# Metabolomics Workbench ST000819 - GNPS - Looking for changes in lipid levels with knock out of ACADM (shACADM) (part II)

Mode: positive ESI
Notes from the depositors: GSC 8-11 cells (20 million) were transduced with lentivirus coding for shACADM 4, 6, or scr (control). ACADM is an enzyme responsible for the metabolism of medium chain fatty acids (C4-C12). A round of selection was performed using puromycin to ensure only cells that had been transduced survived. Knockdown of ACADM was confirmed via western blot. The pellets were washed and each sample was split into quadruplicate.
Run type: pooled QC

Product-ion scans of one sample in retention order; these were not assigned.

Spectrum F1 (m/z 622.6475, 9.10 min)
strong (>30%): 622.6445
medium (5-30%): 369.3490 604.6384 268.3009 605.6279 354.3684
weak (<5%): 605.6001 605.4612 286.3106 548.5800 88.1159 254.2843 587.4953 605.5245

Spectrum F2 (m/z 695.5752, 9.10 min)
strong (>30%): 695.5782 369.3516
medium (5-30%): 580.5361 327.2392
weak (<5%): 309.2387 161.1330 147.1172 243.2100 367.3347 287.2726 135.1170 175.1495 257.2300

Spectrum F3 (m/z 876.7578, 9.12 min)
strong (>30%): 876.7496 841.7202
medium (5-30%): 563.5018 599.5020 585.4843 823.7231 559.4704 261.2207
weak (<5%): 573.4888 859.5513 571.4662 369.3468 577.5163 789.6193

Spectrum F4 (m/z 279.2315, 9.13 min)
strong (>30%): 149.0235 98.9769 201.0469 158.9960 159.0326
medium (5-30%): 279.2318 219.0537 219.0908 173.0526 205.0860 88.1143 219.0209 121.0296 81.0733

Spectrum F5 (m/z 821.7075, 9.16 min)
strong (>30%): 821.7150
medium (5-30%): 132.1388 761.5939 102.1299 804.7252 133.1424 804.6705 744.6219 681.6226
weak (<5%): 604.6065 786.7047 763.5487 417.1818 763.5741

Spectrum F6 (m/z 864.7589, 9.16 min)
strong (>30%): 829.7220 573.4846 864.7563 551.5016
medium (5-30%): 261.2207 811.7130 575.5010
weak (<5%): 591.4897 313.2712 243.2106 549.4861 577.5156 847.7286 565.4769

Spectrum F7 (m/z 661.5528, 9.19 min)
strong (>30%): 369.3517 643.6398 661.5529
medium (5-30%): 293.2110 292.2993 293.3047 640.6348
weak (<5%): 161.1351 243.2086 361.3545 278.2885 219.1702 264.2703 311.3163

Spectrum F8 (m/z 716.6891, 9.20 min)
strong (>30%): 716.6890
medium (5-30%): 59.0643
weak (<5%): 699.5692 681.5897 369.3591 371.3572

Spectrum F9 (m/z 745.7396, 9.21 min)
strong (>30%): 745.7383 88.1140
medium (5-30%): 687.5662
weak (<5%): 88.0774 727.7133

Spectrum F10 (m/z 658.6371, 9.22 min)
strong (>30%): 640.6262
medium (5-30%): 658.6404 360.3518 369.3497

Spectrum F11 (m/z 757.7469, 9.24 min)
strong (>30%): 757.7357 697.5955
medium (5-30%): 337.2402 100.1136 184.0727 740.5012 338.2531 740.5391 361.2704 669.5555 696.5668 282.2801
weak (<5%): 338.2409 365.3196

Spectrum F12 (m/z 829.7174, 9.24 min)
strong (>30%): 829.7111
medium (5-30%): 573.4871 551.5007 261.2204 811.7032
weak (<5%): 812.6495 313.2768 687.5735 687.5500 317.2561 184.0745 769.5721 742.5680 769.5413

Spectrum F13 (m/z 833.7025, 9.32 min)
strong (>30%): 833.7120
medium (5-30%): 522.4565 521.4556 816.6769 88.1137 576.5046 550.4854
weak (<5%): 549.4827 604.5355 523.4680 574.4850 602.5146 575.5077 524.4786

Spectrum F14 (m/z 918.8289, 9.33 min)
strong (>30%): 883.7606
medium (5-30%): 601.5134 603.5289 865.7505 600.5038 599.4924 605.5383
weak (<5%): 604.5328 598.4885 901.7784

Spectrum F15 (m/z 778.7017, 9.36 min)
strong (>30%): 778.6936
medium (5-30%): 743.6172 88.1144 116.1441 473.3304
weak (<5%): 221.0471 761.6360 725.6119 369.3535 237.0410 743.7098 461.2992 489.3181 481.4135

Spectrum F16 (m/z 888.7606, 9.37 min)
strong (>30%): 871.7343 888.7551 615.4966 589.4814 577.5182
medium (5-30%): 277.2164 853.7257 551.5002 591.4958 575.5015
weak (<5%): 597.4834 601.5145 569.4569 603.5339

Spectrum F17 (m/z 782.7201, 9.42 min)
strong (>30%): 782.7141
medium (5-30%): 88.1140 551.4966
weak (<5%): 184.0730 523.4702 765.6417 579.5303 723.4832 495.4374 59.0663 747.6567

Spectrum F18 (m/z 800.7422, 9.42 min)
strong (>30%): 782.7361 520.5063 800.7496 718.6050 599.4970
medium (5-30%): 479.4019 264.2671 782.5656 518.4872 502.5005 783.6577 783.6138 527.4016 549.4945

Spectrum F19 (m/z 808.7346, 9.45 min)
strong (>30%): 808.7280 577.5168 88.1142
medium (5-30%): 549.4843
weak (<5%): 791.6740 521.4525 523.4663 551.5034 184.0745 749.5152

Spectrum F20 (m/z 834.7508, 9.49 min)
strong (>30%): 834.7426 88.1142
medium (5-30%): 575.5005 603.5316
weak (<5%): 549.4836 547.4714 577.5186 817.6874 521.4529 561.4481 535.4327

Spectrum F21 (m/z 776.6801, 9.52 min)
strong (>30%): 776.6771 758.7311
medium (5-30%): 575.4995 503.4078 502.4971 264.2678 479.4084
weak (<5%): 88.1138 505.4243 553.5053 552.5022 477.3922 549.4868 521.4498

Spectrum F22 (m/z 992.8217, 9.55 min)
strong (>30%): 992.8164 957.7767
medium (5-30%): 631.5612
weak (<5%): 655.5556 673.5117 629.5455 603.5330 653.5447 902.7453 870.7219 675.5347 647.4963 677.5288 646.4862

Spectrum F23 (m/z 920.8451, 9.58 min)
strong (>30%): 885.7793 603.5312
medium (5-30%): 601.5159 903.7971 605.5448 607.5542 867.7725 600.5054 575.5042
weak (<5%): 606.5491 602.5263 621.5422 902.8235 629.5438

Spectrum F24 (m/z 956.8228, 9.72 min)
strong (>30%): 956.8129
medium (5-30%): 874.6917 88.1134
weak (<5%): 921.7850 619.5656 879.7412 898.7003 577.5164 871.6803 285.2244 132.1378 953.7695 657.5306 623.4920

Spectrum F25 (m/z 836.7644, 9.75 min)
strong (>30%): 836.7582 88.1138
medium (5-30%): 577.5161 549.4866
weak (<5%): 551.5028 605.5430 819.7015 523.4705 563.4645 575.5048 537.4493

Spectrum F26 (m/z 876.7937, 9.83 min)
strong (>30%): 876.7899
medium (5-30%): 102.1294
weak (<5%): 74.0983 577.5182 603.5323 575.4995 859.7029 859.7722 789.6144 88.1125 873.8720 858.8060 859.7435 551.5132

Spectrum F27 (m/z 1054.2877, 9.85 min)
strong (>30%): 1054.2906
medium (5-30%): 355.0694 429.0869
weak (<5%): 281.0508 503.1055 1037.2719 221.0840 341.0158 415.0368 184.0718 295.1004 369.1208 577.1248 207.0333

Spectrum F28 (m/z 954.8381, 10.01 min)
strong (>30%): 954.8365
medium (5-30%): 102.1291
weak (<5%): 74.0977 88.1134 355.0677 937.7042 356.0668

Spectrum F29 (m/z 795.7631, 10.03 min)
strong (>30%): 522.4579 496.4428 578.5198 550.4891 521.4547 495.4395 524.4741 549.4857 577.5174
medium (5-30%): 523.4705 552.5045 494.4280 606.5522 778.6928

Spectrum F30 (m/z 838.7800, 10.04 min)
strong (>30%): 838.7764
medium (5-30%): 88.1139 551.5016
weak (<5%): 579.5236 761.5081 791.5446 59.0631 523.4782 549.4774 773.5367 495.4481 582.4488 835.9944 523.4476
